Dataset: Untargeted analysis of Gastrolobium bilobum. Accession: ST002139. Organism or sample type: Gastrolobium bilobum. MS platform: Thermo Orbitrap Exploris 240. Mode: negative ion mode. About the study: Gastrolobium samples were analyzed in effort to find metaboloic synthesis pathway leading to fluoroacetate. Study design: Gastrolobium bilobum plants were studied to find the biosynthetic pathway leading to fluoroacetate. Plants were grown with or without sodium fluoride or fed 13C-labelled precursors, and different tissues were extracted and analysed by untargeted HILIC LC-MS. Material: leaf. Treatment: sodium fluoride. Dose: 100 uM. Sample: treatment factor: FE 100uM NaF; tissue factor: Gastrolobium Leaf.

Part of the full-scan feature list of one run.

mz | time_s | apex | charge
157.9313 | 138 | 8.7e4 | -
175.9418 | 138 | 7.9e4 | -
364.8749 | 138 | 6.2e4 | -
336.8875 | 138 | 1.7e5 | -
185.9474 | 138 | 1.5e5 | -
355.0460 | 138 | 9.6e4 | -
111.0087 | 138 | 6.9e4 | -
357.1039 | 138 | 5.8e4 | -
376.0552 | 138 | 5.4e4 | -
189.9402 | 138 | 8.4e4 | -
360.8809 | 138 | 7.0e4 | -
408.8806 | 138 | 6.5e4 | -
141.9364 | 138 | 5.6e4 | -
368.8248 | 138 | 5.6e4 | -
349.0364 | 138 | 5.0e4 | -
362.8754 | 138 | 5.2e5 | 1
294.8712 | 138 | 1.1e5 | -
316.8533 | 138 | 8.2e4 | -
296.8717 | 138 | 6.2e4 | -
456.8463 | 138 | 5.0e4 | -
120.0316 | 139 | 2.2e5 | -
182.9777 | 139 | 1.1e5 | -
195.0330 | 139 | 6.4e4 | -
142.9445 | 139 | 6.1e4 | -
383.1197 | 139 | 2.1e5 | -
220.9623 | 139 | 6.5e4 | -
254.0518 | 139 | 5.3e5 | -
248.9218 | 139 | 1.8e5 | -
333.0593 | 139 | 3.9e5 | 1
305.0491 | 139 | 2.4e5 | -
299.9191 | 139 | 1.6e5 | -
264.8818 | 139 | 9.3e4 | -
228.0642 | 139 | 7.4e4 | -
266.8824 | 139 | 5.8e4 | -
305.0126 | 139 | 5.7e4 | -
116.9285 | 139 | 5.3e4 | -
159.8868 | 139 | 6.7e4 | -
332.8695 | 140 | 6.1e4 | -
128.9596 | 140 | 6.0e4 | -
203.0197 | 140 | 2.7e5 | -
